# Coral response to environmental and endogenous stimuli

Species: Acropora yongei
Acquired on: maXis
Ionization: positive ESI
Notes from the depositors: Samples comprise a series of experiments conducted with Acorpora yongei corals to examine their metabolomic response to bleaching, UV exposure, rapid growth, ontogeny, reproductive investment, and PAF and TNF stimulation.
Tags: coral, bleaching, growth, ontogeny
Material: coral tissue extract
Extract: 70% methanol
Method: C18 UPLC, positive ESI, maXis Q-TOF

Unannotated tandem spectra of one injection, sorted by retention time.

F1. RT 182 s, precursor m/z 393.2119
{"mz": [107.086,116.071,126.027,127.028,128.084,155.119,156.060,159.111,161.090,195.130,205.115,207.149,209.041,209.156,232.105,249.115,252.137,258.023,262.131,283.912,294.109,298.143,299.947,304.038,323.921,329.103,345.228,393.210], "ab": [106,103,88,73,101,78,75,87,103,73,88,100,114,103,87,87,88,77,75,88,101,91,93,85,109,78,82,999]}

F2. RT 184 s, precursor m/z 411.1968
{"mz": [110.069,120.076,127.035,129.098,132.077,142.095,144.073,184.074,195.088,196.891,224.946,227.082,231.921,254.125,260.118,262.077,274.067,274.153,277.093,286.996,305.202,305.376,308.136,323.229,325.172,341.224,360.246,368.898], "ab": [160,154,213,348,182,168,180,999,180,196,157,154,174,154,166,213,182,163,154,180,160,180,160,157,213,239,191,225]}

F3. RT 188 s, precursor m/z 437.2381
{"mz": [120.078,121.085,127.032,141.067,141.102,155.082,179.968,185.041,185.163,202.074,206.116,217.143,231.051,240.024,258.909,267.839,281.961,291.059,309.181,309.377,315.838,327.894,336.184,337.207,377.103,415.749,419.242,437.237], "ab": [302,130,140,135,146,159,125,170,138,138,143,164,143,130,156,138,148,135,132,146,146,148,172,146,138,185,178,999]}

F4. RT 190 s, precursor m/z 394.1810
{"mz": [95.093,116.064,120.079,125.055,127.032,128.040,137.075,138.125,156.055,157.129,159.108,167.083,181.118,185.033,185.134,202.071,203.062,211.949,236.897,236.967,246.950,281.119,284.100,293.178,304.167,314.968,338.656,346.153], "ab": [108,164,185,122,999,129,126,154,112,147,140,133,112,140,122,164,133,138,124,154,150,133,112,136,145,122,133,110]}

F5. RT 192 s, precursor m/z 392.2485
{"mz": [101.073,115.083,116.070,116.108,129.098,144.102,149.024,157.139,172.097,185.117,201.051,202.062,216.136,235.160,272.170,298.192,304.958,306.695,326.074,326.694,331.215,331.689,334.717,335.212,343.713,344.217,362.722,392.246], "ab": [214,177,174,301,153,338,333,182,204,190,164,185,159,177,304,185,172,161,164,246,159,153,312,153,293,169,166,999]}

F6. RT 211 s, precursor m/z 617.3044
{"mz": [129.102,187.086,220.065,254.115,262.121,283.788,288.136,306.156,325.283,406.137,411.249,473.954,486.726,489.192,499.759,507.190,507.772,529.290,529.764,529.915,534.265,594.279,601.930,608.281,608.781,609.807,614.343,617.303], "ab": [137,182,175,159,148,137,162,132,134,239,148,134,257,130,162,187,175,203,164,157,132,146,162,162,141,244,137,999]}

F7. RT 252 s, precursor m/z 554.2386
{"mz": [111.044,135.000,137.059,147.113,149.126,151.076,168.077,169.147,175.112,179.107,193.123,231.061,231.171,249.184,250.191,260.057,277.178,278.185,296.243,323.009,348.059,351.217,352.224,363.168,369.224,378.919,392.145,435.389], "ab": [78,77,180,71,79,78,71,69,116,71,107,71,75,444,91,74,999,170,71,78,100,581,173,78,241,79,83,72]}

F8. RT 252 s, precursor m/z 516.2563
{"mz": [147.986,159.073,180.086,185.034,203.060,204.065,209.010,209.073,235.132,275.132,294.967,305.167,308.136,310.148,316.153,317.166,341.018,347.718,355.202,362.243,369.200,371.417,436.087,437.352,471.219,472.266,474.288,516.251], "ab": [105,120,109,109,214,109,91,134,96,120,136,109,112,112,94,96,98,105,125,98,127,127,94,118,105,227,118,999]}

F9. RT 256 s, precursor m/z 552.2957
{"mz": [107.965,125.000,127.032,147.048,161.062,184.071,185.074,202.060,217.091,251.162,265.111,277.177,279.121,324.187,331.034,337.160,343.397,348.981,357.167,359.204,361.971,383.212,395.487,415.037,431.169,432.157,523.285,550.256], "ab": [114,104,105,100,85,999,90,93,133,91,98,105,91,95,110,102,135,112,100,95,100,116,107,95,91,88,114,114]}

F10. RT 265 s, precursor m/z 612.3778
{"mz": [104.105,133.101,144.066,184.074,197.129,211.142,214.122,217.073,239.101,267.121,306.097,327.141,395.139,411.021,415.219,418.796,436.903,445.922,451.182,454.901,476.871,495.086,496.331,549.118,592.376,594.375,610.358,612.373], "ab": [999,156,180,232,202,159,159,159,177,180,159,189,162,183,168,199,144,156,153,174,156,189,159,150,147,159,321,306]}

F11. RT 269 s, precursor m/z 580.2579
{"mz": [111.079,113.097,120.081,123.082,135.109,151.072,173.013,173.128,185.074,197.095,225.131,233.106,244.087,251.118,274.087,284.161,285.187,286.198,288.921,303.195,335.149,339.012,349.677,377.231,390.225,395.241,422.101,471.873], "ab": [118,130,180,161,149,128,132,144,116,123,123,128,142,135,191,123,333,123,118,999,151,128,156,513,180,118,163,125]}

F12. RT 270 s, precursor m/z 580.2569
{"mz": [51.065,120.082,138.132,158.955,161.132,165.085,171.113,173.133,179.145,201.122,202.063,207.024,286.202,289.087,303.194,304.195,311.162,325.158,350.123,361.414,365.006,371.072,377.232,396.247,398.035,407.280,414.858,471.048], "ab": [208,204,188,195,214,158,168,198,175,165,185,165,168,155,999,323,211,162,188,214,244,171,277,168,201,181,175,162]}

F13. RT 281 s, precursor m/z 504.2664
{"mz": [124.089,145.023,164.016,179.049,201.995,227.147,240.192,243.121,259.137,291.957,306.138,324.255,357.803,361.172,362.948,364.398,380.152,393.211,396.251,434.705,453.281,469.270,470.250,480.254,486.254,487.250,502.467,504.263], "ab": [53,50,63,47,52,48,48,51,67,53,50,57,54,62,48,50,64,69,54,48,55,48,64,49,151,71,67,999]}

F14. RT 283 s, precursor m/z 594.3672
{"mz": [104.106,109.059,115.057,132.102,146.081,176.102,180.017,183.119,189.125,204.033,293.168,306.149,383.211,386.224,387.233,423.905,439.326,453.106,460.217,481.934,537.205,558.335,559.351,576.348,577.354,578.362,592.399,594.366], "ab": [377,67,75,186,90,60,59,65,73,73,73,168,73,75,94,85,62,68,60,62,61,376,63,999,307,86,60,603]}

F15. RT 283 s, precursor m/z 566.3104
{"mz": [95.084,104.103,117.055,137.058,137.134,156.117,178.110,184.074,212.042,217.126,246.028,249.188,258.106,261.182,277.176,295.195,297.127,328.086,351.212,352.220,355.937,393.060,399.470,405.234,407.135,421.242,422.660,431.191], "ab": [85,72,73,89,96,79,88,999,91,92,77,116,85,79,164,77,79,85,76,77,81,72,77,72,73,73,97,96]}

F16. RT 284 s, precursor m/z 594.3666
{"mz": [104.106,132.101,140.165,145.099,176.089,178.108,184.071,185.074,284.943,298.144,309.105,329.136,349.211,355.217,394.288,413.210,415.304,416.213,441.507,480.284,541.348,558.342,559.348,568.267,576.351,576.480,577.351,594.360], "ab": [761,492,160,182,160,225,213,160,172,213,175,169,172,166,172,210,222,188,194,197,172,260,213,200,999,169,767,818]}

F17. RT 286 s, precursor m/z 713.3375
{"mz": [113.076,115.048,120.086,128.087,143.114,175.111,201.130,205.095,214.023,227.109,243.134,255.113,281.190,344.837,363.214,374.161,406.213,409.215,461.859,516.031,549.253,555.188,571.836,583.276,588.300,597.405,711.323,713.340], "ab": [153,173,199,139,144,139,173,136,153,130,185,133,156,139,153,193,167,170,170,136,133,156,159,141,196,141,280,999]}

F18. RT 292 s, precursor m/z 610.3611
{"mz": [87.098,104.109,111.053,132.103,161.100,181.116,207.058,242.179,284.114,295.161,307.110,349.163,369.215,401.098,435.514,453.263,468.830,479.835,480.986,506.278,524.285,525.290,545.011,546.360,572.039,592.339,608.344,610.361], "ab": [94,134,100,117,115,96,103,94,96,113,100,117,94,105,102,96,98,126,107,198,999,233,100,98,100,160,258,98]}

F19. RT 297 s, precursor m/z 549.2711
{"mz": [107.965,143.994,145.097,156.033,184.075,186.037,219.140,223.159,226.953,259.073,272.003,273.208,313.040,321.170,345.200,357.137,358.127,380.882,385.198,387.218,391.882,409.231,413.955,426.368,460.342,471.835,505.955,549.268], "ab": [69,74,79,81,76,89,78,98,71,138,71,78,78,94,85,98,114,74,81,81,104,78,91,107,81,87,74,999]}

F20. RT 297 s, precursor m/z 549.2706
{"mz": [97.064,107.969,129.048,140.081,149.097,159.119,162.138,186.140,201.038,297.101,301.131,327.129,350.247,359.126,367.391,380.421,383.010,388.835,393.338,400.873,413.211,419.473,428.455,439.157,446.894,489.246,546.292,549.270], "ab": [80,87,89,80,72,73,70,87,156,107,83,87,75,121,82,94,75,76,117,85,108,110,92,121,77,76,72,999]}

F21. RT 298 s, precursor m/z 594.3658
{"mz": [104.108,136.040,178.097,184.075,199.101,233.196,242.142,249.066,259.141,273.100,303.200,321.045,324.087,336.858,386.211,391.194,393.176,442.454,451.246,456.163,465.013,467.269,481.272,482.272,571.104,578.366,592.334,594.363], "ab": [222,122,140,136,136,133,136,133,147,126,161,150,147,143,129,133,166,136,131,152,136,126,124,126,175,124,152,999]}

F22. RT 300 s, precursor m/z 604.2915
{"mz": [107.090,119.088,135.081,137.096,151.112,155.106,156.127,157.111,164.010,184.072,187.146,193.124,231.176,232.139,309.219,327.239,345.245,346.240,347.239,349.271,359.193,387.242,394.988,401.266,405.908,419.279,421.291,584.352], "ab": [122,170,101,297,112,218,115,103,105,999,115,105,112,192,166,117,122,134,106,124,103,115,118,252,117,185,112,146]}

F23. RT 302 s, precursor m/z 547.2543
{"mz": [95.006,157.052,195.119,196.015,201.039,210.090,251.033,262.903,263.119,317.248,329.086,331.266,334.836,339.679,348.127,355.094,359.122,372.032,388.144,394.139,399.948,405.294,416.051,429.188,429.311,435.041,455.130,547.248], "ab": [258,214,254,246,218,230,206,242,194,230,361,218,190,309,186,281,416,202,202,274,234,281,210,182,190,246,218,999]}

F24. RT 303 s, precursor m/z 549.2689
{"mz": [104.106,115.038,133.101,145.102,184.034,185.047,185.075,235.127,244.097,257.120,259.077,289.111,307.153,324.230,356.344,364.189,375.213,375.248,383.239,399.861,408.889,421.067,423.181,449.193,454.129,502.317,547.252,549.267], "ab": [140,105,99,92,120,92,134,90,108,93,93,105,105,101,127,93,92,101,92,106,103,103,118,99,121,112,112,999]}

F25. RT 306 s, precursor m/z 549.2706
{"mz": [104.107,127.032,133.030,146.178,158.191,163.158,169.088,188.116,196.975,251.869,252.140,267.117,282.025,289.138,313.135,349.208,353.408,359.155,365.192,389.800,390.870,395.352,417.208,446.262,534.347,535.345,547.257,549.269], "ab": [215,97,93,185,122,147,133,93,116,99,126,100,126,110,114,100,118,128,104,112,147,100,93,114,155,95,313,999]}

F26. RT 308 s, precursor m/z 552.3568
{"mz": [104.106,105.112,132.103,133.100,133.117,178.108,184.074,184.104,193.043,200.865,207.130,226.148,234.084,245.009,351.223,354.078,361.216,371.215,398.235,442.236,448.881,481.800,533.055,534.343,535.347,536.361,549.277,552.352], "ab": [830,135,270,84,82,169,394,95,78,108,82,81,75,91,75,92,159,118,91,87,112,78,82,861,559,101,87,999]}

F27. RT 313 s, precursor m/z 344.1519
{"mz": [105.073,111.077,119.003,123.941,143.086,147.024,147.113,156.035,157.038,168.050,170.998,171.113,173.026,182.025,182.094,191.039,201.142,223.114,228.058,231.095,237.105,247.166,261.030,262.116,263.123,265.942,293.057,344.151], "ab": [244,252,240,272,272,256,224,999,296,296,228,232,248,308,559,496,224,224,224,260,264,264,264,224,739,288,659,228]}

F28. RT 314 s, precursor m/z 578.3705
{"mz": [104.108,107.965,111.081,132.100,183.066,184.071,185.088,187.021,235.127,236.028,267.056,268.075,277.144,293.046,303.113,305.144,321.124,344.830,368.181,374.867,395.224,403.071,419.207,497.281,519.220,560.360,561.367,578.377], "ab": [218,180,233,205,180,529,165,146,137,143,224,209,190,156,159,177,233,199,152,174,171,143,149,159,159,498,233,999]}

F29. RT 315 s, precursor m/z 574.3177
{"mz": [104.103,124.997,166.038,175.116,179.004,181.057,181.084,183.101,184.074,185.079,191.071,251.130,275.030,327.146,327.384,367.175,387.024,401.853,410.174,468.258,491.228,510.540,550.944,560.350,560.439,572.298], "ab": [41,120,47,51,47,41,41,44,999,145,42,45,44,47,44,68,47,42,41,55,45,50,49,66,41,50]}

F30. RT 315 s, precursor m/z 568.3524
{"mz": [104.102,133.113,135.113,169.047,169.086,193.128,218.148,254.202,259.074,276.892,293.131,298.141,306.156,323.152,324.141,331.100,356.908,359.129,367.993,370.977,407.205,418.376,421.263,442.245,443.252,444.242,510.257,549.268], "ab": [83,119,90,94,94,101,125,101,95,84,152,83,94,94,101,123,145,103,97,83,92,141,119,999,141,108,94,88]}

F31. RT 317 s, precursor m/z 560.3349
{"mz": [100.117,111.079,125.001,129.066,146.981,173.029,184.072,185.071,190.049,258.258,265.105,276.895,288.864,291.125,363.214,374.331,393.124,399.833,403.283,413.834,414.891,417.823,453.379,480.477,498.502,511.206,539.143,545.390], "ab": [102,138,149,94,111,132,999,200,113,98,119,117,98,143,94,149,126,89,96,98,98,94,153,100,102,107,92,98]}

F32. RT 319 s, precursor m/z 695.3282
{"mz": [107.966,117.072,137.058,149.106,152.078,163.074,192.942,226.150,334.108,338.055,352.155,356.131,356.160,357.151,357.877,359.087,362.125,394.881,424.901,428.206,460.200,483.026,488.778,533.271,539.446,608.315,614.944,695.324], "ab": [51,49,42,66,59,63,43,42,48,57,92,58,60,65,46,56,45,59,45,59,47,44,47,95,60,47,46,999]}

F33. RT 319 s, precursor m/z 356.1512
{"mz": [119.081,124.049,130.072,138.027,147.026,149.016,156.036,159.123,161.132,168.093,177.007,189.012,191.034,201.001,212.013,219.016,228.058,233.033,237.063,239.972,275.124,276.140,293.055,294.051,295.107,312.075,313.148,356.147], "ab": [202,200,189,176,184,173,999,221,272,179,480,333,197,176,181,293,565,232,328,208,693,189,293,192,192,186,325,362]}

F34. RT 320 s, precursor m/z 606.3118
{"mz": [104.107,105.114,106.044,109.062,118.069,135.048,139.079,146.098,155.104,184.074,187.143,210.153,234.111,241.138,267.136,299.251,309.159,313.156,322.973,353.127,354.096,399.171,423.255,425.268,451.079,547.243,548.247,570.774], "ab": [171,109,124,122,139,150,107,129,111,493,120,111,105,111,124,118,126,152,107,107,116,107,414,109,109,999,174,116]}

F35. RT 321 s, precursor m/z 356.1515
{"mz": [95.086,98.972,125.015,138.025,147.028,149.014,156.036,158.996,160.044,191.022,194.096,200.042,201.010,203.019,203.090,209.050,210.047,219.016,219.051,221.031,228.055,237.063,240.056,261.026,275.125,279.038,293.053,337.174], "ab": [173,224,175,152,355,192,851,190,165,245,332,220,203,188,165,154,152,171,275,239,490,444,165,213,999,207,310,260]}

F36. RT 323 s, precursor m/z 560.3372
{"mz": [121.101,157.091,158.960,181.014,181.092,182.998,184.072,185.012,185.076,191.147,194.128,218.074,236.140,257.027,345.202,353.187,365.055,365.865,370.291,373.164,373.253,409.959,413.036,429.092,506.836,519.218,544.348,556.942], "ab": [120,100,102,150,134,100,999,131,168,95,111,106,127,120,120,116,131,120,102,109,100,118,106,106,102,100,113,125]}

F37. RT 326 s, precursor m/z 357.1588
{"mz": [120.030,147.030,149.015,155.969,156.034,158.026,158.997,177.003,185.011,189.010,191.036,192.049,195.104,219.013,219.051,228.057,237.061,261.030,276.131,277.216,279.040,293.050,304.112,311.064,321.049,335.070,355.187,357.160], "ab": [195,551,227,192,999,178,202,222,249,278,178,217,200,268,317,443,400,382,736,175,283,295,202,239,171,178,190,478]}

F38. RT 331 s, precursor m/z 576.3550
{"mz": [104.013,104.107,104.125,105.112,184.074,211.017,221.053,226.084,237.166,288.924,312.121,315.156,333.163,348.862,365.162,366.978,367.178,446.060,451.232,452.259,460.183,477.149,515.104,532.356,559.340,560.351,561.357,576.355], "ab": [93,509,135,95,93,128,116,103,97,109,101,114,147,105,109,143,99,124,109,118,105,111,90,124,92,175,128,999]}

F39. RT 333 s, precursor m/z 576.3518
{"mz": [98.985,104.106,122.099,132.102,145.094,171.112,182.110,183.111,184.075,221.126,238.910,242.067,249.169,267.162,267.206,289.933,309.213,343.194,387.209,388.300,402.287,494.465,509.272,529.224,557.313,558.337,560.355,576.352], "ab": [104,418,93,109,115,99,123,132,99,92,109,92,116,99,102,99,99,97,120,102,106,104,116,97,93,95,106,999]}

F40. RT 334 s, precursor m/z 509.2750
{"mz": [104.108,119.088,125.022,156.033,157.019,179.073,194.111,203.020,207.178,223.048,239.064,243.165,249.150,251.136,259.081,285.158,289.127,317.918,325.270,347.224,348.925,351.223,352.103,370.900,386.198,387.164,507.222,509.272], "ab": [68,67,67,70,59,64,75,72,65,65,56,81,57,59,77,55,59,57,57,130,56,66,57,67,66,59,57,999]}

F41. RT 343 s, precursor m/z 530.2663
{"mz": [126.997,140.987,149.131,155.102,163.028,167.099,173.131,174.130,211.203,212.202,229.212,229.232,257.187,275.122,285.240,292.110,298.828,303.261,304.240,325.134,333.207,355.180,367.123,384.148,435.531,445.334,468.702,480.987], "ab": [230,287,226,239,243,239,230,230,999,265,239,295,235,330,808,330,256,421,221,243,230,378,230,295,230,261,330,226]}

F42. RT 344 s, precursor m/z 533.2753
{"mz": [125.097,158.998,163.148,184.071,185.039,195.091,199.022,212.207,259.105,285.246,293.070,304.129,323.005,335.175,335.281,341.179,345.188,370.042,375.256,395.685,397.135,419.109,421.234,446.949,493.241,493.803,531.291,533.272], "ab": [70,85,63,69,59,77,65,59,76,72,85,67,99,56,66,76,84,66,85,73,118,70,66,102,66,69,77,999]}

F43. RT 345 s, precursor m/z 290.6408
{"mz": [91.055,104.108,110.978,117.066,120.028,124.999,125.026,130.026,141.020,147.116,157.022,162.936,166.061,167.043,178.049,181.022,183.034,184.073,186.072,203.057,205.949,213.046,213.921,238.081,240.037,240.100,258.040,285.121], "ab": [135,185,135,114,126,324,110,112,120,114,147,116,206,143,126,288,139,999,112,120,133,135,112,130,208,542,157,120]}

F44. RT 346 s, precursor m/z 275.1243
{"mz": [97.039,98.973,99.986,105.068,107.086,112.997,116.011,117.016,119.018,126.023,131.001,140.989,147.029,149.011,152.946,152.989,156.034,167.021,168.030,169.979,183.001,190.032,191.023,205.041,214.913,231.903,235.130,237.077], "ab": [174,261,427,331,296,197,180,229,180,197,999,195,177,433,325,174,752,264,174,189,468,189,398,212,183,174,569,174]}

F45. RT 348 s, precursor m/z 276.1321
{"mz": [97.029,98.974,99.987,105.070,108.019,109.025,111.022,112.992,118.030,119.022,119.086,124.988,130.017,131.001,133.099,147.030,149.012,156.035,158.996,170.959,191.021,203.020,209.029,211.985,221.030,225.033,227.088,233.037], "ab": [161,120,138,135,101,135,102,121,116,117,124,103,96,999,107,452,418,970,290,126,136,155,103,115,164,130,98,158]}

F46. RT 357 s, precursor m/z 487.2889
{"mz": [123.060,139.074,156.031,158.963,168.096,181.127,203.054,208.958,215.031,217.067,229.123,239.061,241.161,252.134,257.104,259.082,279.045,280.903,283.913,284.990,312.076,318.965,325.234,330.983,365.158,377.135,388.846,487.288], "ab": [59,76,50,51,60,58,131,71,56,57,60,68,64,67,73,141,59,51,58,72,54,60,74,64,57,57,70,999]}

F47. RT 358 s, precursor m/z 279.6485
{"mz": [112.991,124.995,133.100,143.994,148.034,151.113,153.051,162.942,170.954,171.037,180.959,181.025,184.071,185.078,185.126,198.926,198.966,213.883,215.098,216.953,219.175,224.048,235.132,237.197,240.099,243.118,260.128,260.231], "ab": [290,326,152,136,195,176,147,136,141,149,301,174,999,157,166,187,217,195,152,185,168,147,157,171,489,138,147,147]}

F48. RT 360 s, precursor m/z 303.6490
{"mz": [98.987,104.106,112.990,122.912,125.000,130.999,157.099,158.042,163.041,166.063,180.956,181.025,184.073,185.080,192.962,198.969,207.026,217.988,221.103,237.066,240.068,240.098,241.098,245.158,249.081,251.092,254.992,282.001], "ab": [105,217,361,112,252,127,120,108,190,242,152,391,999,113,166,185,112,107,113,117,117,459,186,122,164,122,147,125]}

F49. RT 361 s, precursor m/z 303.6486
{"mz": [95.018,104.105,107.049,123.080,124.998,130.060,136.929,145.105,159.043,162.946,166.063,176.938,180.961,181.028,184.074,191.883,192.957,198.110,210.968,212.238,219.065,235.144,236.981,240.100,247.106,265.104,280.089,291.990], "ab": [163,320,128,138,500,122,128,130,136,328,248,122,244,200,999,124,173,134,173,415,132,130,318,879,140,124,128,128]}

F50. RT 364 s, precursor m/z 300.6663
{"mz": [99.046,104.106,117.071,124.997,131.003,131.084,132.099,138.999,145.098,147.120,148.029,160.064,173.131,181.024,184.072,193.054,218.063,221.038,229.063,232.136,233.071,234.134,240.098,244.262,257.200,259.137,265.105,283.203], "ab": [190,999,477,200,216,184,251,184,400,232,213,277,358,232,370,184,226,190,206,184,210,470,251,184,184,187,232,193]}

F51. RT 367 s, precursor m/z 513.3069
{"mz": [95.082,101.061,104.106,113.063,123.122,137.061,141.051,141.136,181.156,184.071,188.152,189.109,202.100,221.124,236.058,243.211,253.146,260.071,272.055,276.134,293.046,309.133,324.036,328.043,355.191,369.189,403.171,513.303], "ab": [84,100,73,97,88,99,69,95,80,70,67,67,72,67,77,159,93,82,88,66,69,78,81,72,82,111,66,999]}
